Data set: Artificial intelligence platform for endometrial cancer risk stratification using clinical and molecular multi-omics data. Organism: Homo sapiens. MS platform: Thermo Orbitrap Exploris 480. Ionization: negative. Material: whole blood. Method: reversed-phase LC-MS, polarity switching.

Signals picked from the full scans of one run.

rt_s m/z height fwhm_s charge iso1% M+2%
254 261.007 1.3e6 4 - - -
254 103.040 1.3e6 9 - - -
255 387.026 8.5e5 38 - - -
256 100.934 1.3e6 12 - - -
256 115.921 8.6e5 11 - - -
256 176.072 7.8e5 5 1 13 -
257 158.119 3.2e6 5 1 11 -
257 132.082 1.6e6 5 1 12 -
257 240.122 8.5e5 5 - - -
257 78.959 1.2e6 9 - - -
257 96.960 1.2e6 4 - - -
258 343.140 1.1e6 5 1 15 -
259 115.076 8.6e5 5 - - -
261 146.025 2.3e6 5 1 10 -
261 216.049 7.4e5 10 - - -
261 215.002 4.1e6 7 1 9 -
261 370.186 6.3e5 5 2 42 -
262 283.082 3.1e6 7 1 16 -
262 103.040 1.1e6 6 - - -
262 350.056 7.0e5 7 1 14 -
262 250.025 6.7e5 6 - - -
263 274.070 2.9e6 6 1 15 -
263 277.044 2.1e6 5 1 12 -
263 146.966 2.0e6 11 - - -
263 174.002 7.1e5 11 - - -
263 401.240 2.2e6 3 1 19 -
263 115.921 1.4e6 11 - - -
263 83.025 7.0e5 21 - - -
264 100.934 2.0e6 13 - - -
264 275.104 1.6e6 4 1 17 -
264 167.035 1.3e6 8 1 14 -
264 287.023 1.0e6 6 - - -
264 143.071 7.8e5 6 - - -
265 296.980 2.2e6 3 - - -
265 96.970 2.0e6 9 - - -
265 446.994 1.4e6 3 - - -
265 162.056 9.7e5 3 - - -
265 73.029 9.3e5 17 - - -
265 427.058 7.0e5 3 - - -
265 269.961 6.7e5 5 - - -
265 151.040 2.4e6 10 1 9 -
265 294.005 2.4e6 4 1 11 -
265 79.957 1.7e6 5 - - -
265 83.014 1.4e6 2 - - -
265 337.090 9.1e5 3 - - -
265 233.012 7.5e5 7 - - -
265 478.198 7.1e5 4 - - -
265 299.104 6.7e5 3 - - -
265 80.965 6.1e5 5 - - -
266 418.021 3.1e6 5 1 19 -
266 172.098 1.6e6 6 - - -
266 96.960 1.4e6 15 - - -
266 630.287 1.0e6 4 2 74 -
266 371.230 8.8e5 4 - - -
266 398.085 8.6e5 3 - - -
267 259.118 7.8e5 4 - - -
267 83.014 6.4e6 3 1 4 -
267 766.834 5.7e6 3 2 65 -
267 589.051 5.7e6 3 1 29 6
267 341.019 3.1e6 5 1 13 -
267 240.988 2.1e6 5 1 15 34
267 387.033 1.3e6 3 - - -
267 347.036 1.2e6 4 1 17 -
267 169.014 1.1e6 3 - - -
267 777.826 1.1e6 4 2 72 -
267 325.041 1.0e6 4 - - -
267 181.014 6.7e5 5 - - -
267 197.009 6.4e5 3 - - -
267 465.035 6.3e5 3 - - -
267 182.022 6.3e5 3 - - -
267 71.014 6.2e5 6 - - -
267 311.140 6.2e5 5 - - -
268 295.043 1.9e6 8 1 19 -
268 103.040 1.4e6 13 - - -
268 78.959 1.2e6 12 - - -
268 81.035 1.0e6 4 - - -
268 423.022 7.9e5 5 - - -
269 245.012 9.5e5 4 - - -
269 251.017 7.3e5 7 - - -
270 121.029 1.7e6 6 1 8 -
270 316.167 1.2e6 4 - - -
271 121.029 2.2e6 5 1 7 -
271 100.934 2.0e6 3 - - -
271 107.050 1.8e6 5 1 8 -
271 118.041 9.3e5 4 - - -
272 129.056 9.9e5 6 - - -
272 225.124 6.3e5 7 - - -
272 165.056 6.7e6 7 1 10 -
272 147.045 1.1e6 7 - - -
273 243.135 2.3e6 5 1 12 -
273 731.316 1.5e6 5 2 74 -
274 215.082 1.2e6 4 - - -
274 206.082 3.8e6 5 1 11 -
274 212.007 1.6e6 9 - - -
274 208.061 1.1e6 4 1 12 -
275 201.113 1.9e6 4 1 10 10
275 296.980 1.6e6 9 - - -
275 130.087 1.4e6 15 1 7 -
275 79.957 1.1e6 10 - - -
275 192.078 8.0e5 5 - - -
276 202.051 1.2e6 11 1 12 -
276 78.959 1.1e6 53 - - -
276 202.108 1.6e6 7 1 12 -
276 403.067 6.2e5 5 1 25 -
277 228.990 9.3e5 4 - - -
278 186.114 3.8e6 4 1 9 -
278 241.072 9.6e5 4 - - -
278 604.316 8.7e5 8 2 69 -
280 195.066 2.9e6 4 1 12 -
282 89.024 7.1e6 11 - - -
282 164.072 1.2e6 5 1 10 -
282 313.080 2.4e6 5 1 19 -
282 253.059 1.4e6 5 1 12 -
282 562.288 1.3e6 4 1 37 -
282 316.055 6.1e5 5 - - -
283 230.013 2.2e6 8 - - -
283 187.088 1.1e6 5 1 12 -
283 96.960 1.0e6 6 - - -
284 223.020 7.7e5 173 - - -
285 236.093 3.2e6 5 1 12 -
285 469.723 8.8e5 3 2 56 -
286 137.024 3.3e6 9 1 7 -
286 459.151 1.3e6 5 1 26 -
286 217.108 1.2e6 4 - - -
286 89.024 6.7e6 5 - - -
286 255.135 7.3e5 5 - - -
287 103.040 1.1e6 13 - - -
288 146.966 3.2e6 20 - - -
288 274.112 6.1e5 4 - - -
288 280.993 5.5e6 3 1 14 103
289 245.093 3.8e6 5 1 12 -
289 774.822 7.6e5 5 2 78 -
289 557.260 6.7e5 5 1 24 -
291 315.099 1.3e6 4 - - -
292 116.928 4.2e6 66 - - -
292 286.070 3.4e6 5 1 17 -
292 115.921 1.8e6 25 - - -
292 226.049 1.6e6 5 1 15 -
292 381.076 1.3e6 7 1 16 -
292 158.061 1.2e6 5 1 13 -
292 186.056 9.0e5 5 1 16 -
292 207.044 7.2e5 3 - - -
292 262.025 7.1e5 5 - - -
292 121.066 6.6e5 3 - - -
292 431.120 6.4e5 5 1 19 -
292 96.970 1.7e6 13 - - -
292 83.025 1.0e6 15 - - -
292 289.044 9.7e5 5 1 17 -
293 121.066 2.0e6 3 - - -
293 195.064 1.7e6 4 1 10 -
293 187.038 1.5e6 3 1 9 -
293 247.059 8.7e5 4 - - -
293 119.050 7.9e5 4 - - -
293 375.130 6.2e5 7 1 21 -
294 89.024 6.3e6 6 - - -
294 439.161 2.3e6 5 1 23 -
294 379.161 1.3e6 5 1 19 -
294 103.040 9.9e5 3 - - -
294 267.028 6.9e5 6 2 30 -
295 275.104 1.1e6 4 1 15 -
295 455.194 6.2e5 3 - - -
297 103.040 1.1e6 3 - - -
298 141.092 3.4e6 3 1 7 -
298 159.103 1.1e6 3 - - -
298 223.095 6.3e5 5 - - -
299 155.071 2.1e6 5 1 10 -
299 315.099 1.5e6 4 1 16 -
299 103.040 1.1e6 5 - - -
299 136.040 9.4e5 5 - - -
300 317.114 4.7e6 4 1 20 2
300 124.007 3.2e6 5 - - -
300 273.125 2.2e6 3 1 16 -
300 321.086 1.8e6 4 1 16 -
300 167.108 1.5e6 5 1 13 -
300 446.100 9.4e5 5 1 28 -
300 552.246 8.6e5 4 1 35 -
300 185.082 8.4e5 4 - - -
300 424.119 6.6e5 5 - - -
300 301.119 6.3e5 5 - - -
300 230.997 5.4e6 7 1 8 5
300 526.265 2.6e6 4 2 63 -
300 307.112 7.9e5 6 1 18 -
300 176.072 6.2e5 4 - - -
301 153.019 4.1e6 14 1 8 -
301 100.934 2.9e6 38 - - -
301 157.087 9.5e5 10 1 10 -
301 174.002 8.8e5 32 - - -
301 217.108 8.0e5 5 - - -
302 599.251 5.2e6 5 1 38 9
302 621.233 1.3e6 5 1 35 -
302 175.097 9.3e5 5 - - -
302 217.017 7.7e5 9 - - -
303 211.061 8.8e5 3 - - -
304 803.394 1.1e6 5 1 34 -
304 353.055 2.8e6 5 1 19 -
304 233.079 2.5e6 4 - - -
304 487.066 1.8e6 4 - - -
304 337.078 1.3e6 4 - - -
304 116.025 1.3e6 5 - - -
304 340.065 1.2e6 3 - - -
304 451.256 1.1e6 5 - - -
304 622.071 8.2e5 3 - - -
304 337.090 8.1e5 4 - - -
304 362.047 7.8e5 3 - - -
304 291.137 7.3e5 5 - - -
304 523.079 6.6e5 3 - - -
304 401.194 6.6e5 3 - - -
305 359.072 6.9e6 4 1 18 -
305 533.164 4.4e6 3 1 30 -
305 465.084 3.7e6 4 1 21 -
305 381.076 3.3e6 6 1 26 -
305 555.146 2.9e6 3 1 22 -
305 577.127 2.7e6 3 - - -
305 441.075 1.9e6 4 - - -
305 293.043 1.5e6 3 - - -
305 435.058 1.5e6 4 - - -
305 361.150 1.4e6 5 - - -
305 313.046 1.3e6 4 - - -
305 259.031 1.3e6 6 2 34 -
305 234.976 1.1e6 104 - - -
305 329.114 8.2e5 3 - - -
305 375.046 7.6e5 3 - - -
305 195.066 6.1e5 6 - - -
306 101.061 4.7e6 3 - - -
306 253.135 2.4e6 7 1 16 -
306 507.148 1.7e6 4 - - -
306 363.075 9.3e5 4 - - -
306 335.028 8.6e5 4 - - -
306 142.020 1.0e6 174 - - -
307 197.082 7.3e6 4 1 13 -
307 121.029 2.3e6 8 - - -
307 219.064 1.4e6 3 - - -
307 153.092 7.2e5 3 - - -
308 693.328 2.0e6 3 - - -
308 425.145 1.8e6 5 - - -
308 317.114 5.5e6 5 1 16 -
308 543.281 1.1e6 5 1 32 -
309 273.124 4.9e6 5 1 20 -
309 321.085 2.2e6 5 1 20 -
309 143.071 9.2e5 10 - - -
309 277.096 6.5e5 5 - - -
310 583.256 2.4e6 3 1 34 -
310 103.040 1.4e6 22 - - -
310 339.096 1.1e6 4 - - -
310 244.965 1.1e6 11 - - -
310 299.021 6.4e5 5 - - -
310 79.957 6.3e6 11 - - -
310 269.010 3.5e6 9 1 9 -
310 412.977 1.1e6 3 - - -
310 539.250 7.2e5 4 - - -
310 200.129 7.0e5 3 - - -
311 80.965 1.3e6 11 - - -
311 446.100 7.2e5 6 - - -
312 124.007 2.7e6 5 - - -
312 359.124 2.1e6 3 - - -
312 943.999 6.5e5 3 2 105 -
312 123.045 5.9e6 4 - - -
312 249.038 5.2e6 3 1 13 -
312 144.045 3.6e6 3 1 11 -
312 165.092 8.1e5 6 - - -
313 83.014 6.3e6 4 1 4 -
313 325.024 1.4e6 4 - - -
313 224.994 9.1e5 4 - - -
313 710.350 7.6e5 5 2 125 -
313 331.041 7.2e5 3 - - -
313 279.048 7.0e5 5 - - -
314 387.107 1.4e6 3 1 17 -
314 447.129 8.3e5 3 1 29 -
314 415.064 4.5e6 3 1 22 19
314 435.037 2.2e6 3 - - -
314 91.055 1.1e6 3 - - -
314 311.054 9.0e5 7 - - -
315 101.061 3.2e6 5 - - -
315 217.048 2.2e6 4 - - -
315 473.070 1.6e6 3 - - -
315 96.970 1.6e6 20 - - -
315 589.303 1.1e6 4 1 49 -
316 301.119 7.8e5 7 - - -
316 404.136 6.5e5 3 - - -
316 165.041 1.9e6 5 - - -
316 381.076 1.4e6 5 1 21 -
316 112.986 1.3e6 5 - - -
316 197.046 1.2e6 4 - - -
316 282.023 1.1e6 4 - - -
316 182.989 6.8e5 5 - - -
317 696.771 1.7e6 5 2 65 -
318 349.002 7.0e5 15 - - -
318 517.230 6.3e5 5 1 32 -
318 543.281 3.7e6 5 1 31 8
318 273.124 3.4e6 4 1 16 -
318 339.096 8.2e5 4 1 20 -
318 230.119 6.6e5 4 - - -
319 299.061 1.4e6 4 1 15 -
319 271.082 1.3e6 4 - - -
319 716.852 1.2e6 3 2 65 -
319 473.145 1.1e6 4 1 29 -
320 183.066 2.4e6 4 1 8 -
320 318.075 2.2e6 3 1 18 -
320 278.041 1.2e6 4 - - -
320 371.101 1.1e6 3 - - -
320 168.043 1.0e6 4 - - -
320 332.045 9.4e5 3 1 14 -
320 232.014 9.0e5 4 - - -
320 259.033 8.3e5 3 - - -
320 338.062 7.0e5 3 - - -
320 146.966 4.4e6 7 - - -
320 100.934 3.9e6 12 - - -
320 196.038 1.4e6 4 - - -
320 268.007 7.9e5 29 - - -
320 262.013 7.2e5 15 - - -
320 424.118 6.3e5 5 - - -
320 505.146 6.2e5 4 - - -
321 124.007 2.4e6 4 - - -
321 446.100 6.4e5 5 - - -
322 365.125 3.3e6 3 1 19 -
322 335.023 1.6e6 4 1 21 -
322 519.114 1.1e6 4 1 30 -
322 167.108 6.9e5 8 - - -
322 539.250 4.0e6 4 1 31 -
322 623.268 2.0e6 5 1 28 -
322 459.151 1.6e6 7 1 25 -
322 563.247 1.4e6 4 - - -
322 207.012 1.1e6 6 1 13 -
322 253.050 6.6e5 4 - - -
323 157.087 3.6e6 5 1 7 -
323 333.007 3.1e6 4 1 17 -
323 183.103 8.4e5 17 - - -
324 331.130 7.2e5 3 - - -
324 243.124 2.1e6 8 1 17 -
324 315.175 1.4e6 5 1 19 -
324 480.720 6.5e5 4 2 38 -
325 122.033 5.6e6 14 1 3 -
325 103.040 1.1e6 5 - - -
325 533.237 1.1e6 5 1 23 -
325 263.041 6.6e5 15 - - -
326 203.032 6.9e6 15 1 12 -
326 269.151 6.4e6 4 1 13 3
326 405.176 3.2e6 6 1 18 -
326 265.048 2.5e6 6 1 14 -
326 206.007 2.4e6 14 - - -
326 279.019 1.8e6 15 - - -
326 527.286 1.3e6 5 1 33 -
326 617.737 1.0e6 6 2 68 -
326 178.988 9.1e5 15 - - -
326 209.079 7.1e6 3 1 9 -
326 439.161 2.5e6 4 1 23 -
326 125.097 1.7e6 3 - - -
326 213.015 1.2e6 5 - - -
326 245.139 1.0e6 4 - - -
326 213.113 9.7e5 5 1 11 -
326 427.159 6.4e5 6 1 21 -
327 165.092 9.8e5 6 1 12 -
327 340.000 8.8e5 3 - - -
328 225.077 1.5e6 4 1 15 -
328 629.118 1.4e6 9 1 28 9
328 158.061 1.1e6 4 - - -
328 651.100 1.1e6 11 1 32 11
328 447.205 6.3e5 5 1 26 -
329 307.048 5.8e6 16 2 27 -
329 314.055 4.9e6 13 2 34 -
329 183.005 2.0e6 5 - - -
329 223.028 8.6e5 4 - - -
329 241.108 7.6e5 5 - - -
330 146.966 4.8e6 10 - - -
330 294.113 4.1e6 7 2 36 -
330 615.102 9.7e5 14 1 29 10
330 453.086 8.5e5 13 - - -
330 637.084 8.5e5 15 1 29 -
330 462.177 2.7e6 5 1 24 -
330 83.025 1.6e6 26 - - -
330 449.109 1.1e6 4 - - -
330 240.078 6.3e5 4 - - -
331 143.108 2.3e6 4 1 8 -
331 445.208 1.3e6 5 1 30 -
331 138.020 1.1e6 5 - - -
331 439.070 8.7e5 15 1 26 -
332 145.087 1.6e6 4 - - -
332 173.118 7.4e5 4 - - -
332 433.114 1.1e6 5 1 29 -
332 255.087 9.6e5 3 - - -
332 155.071 9.5e5 9 1 12 -
332 215.002 8.8e5 6 - - -
332 385.665 6.1e5 8 - - -
333 365.125 6.0e6 4 1 21 -
333 103.040 1.0e6 38 - - -
333 194.036 8.1e5 3 - - -
333 464.182 6.2e5 4 1 26 -
334 226.018 5.0e6 5 1 12 5
334 380.665 2.6e6 4 2 38 -
334 331.130 2.1e6 4 1 19 -
334 194.046 2.0e6 5 1 11 -
334 174.002 1.1e6 37 - - -
334 329.114 1.1e6 5 1 19 -
334 311.104 9.4e5 3 1 18 -
334 453.176 7.8e5 4 1 26 -
334 267.114 6.9e5 3 - - -
334 531.221 3.2e6 4 1 30 6
334 203.129 1.9e6 4 - - -
334 232.995 1.3e6 5 - - -
334 445.190 7.9e5 5 1 25 -
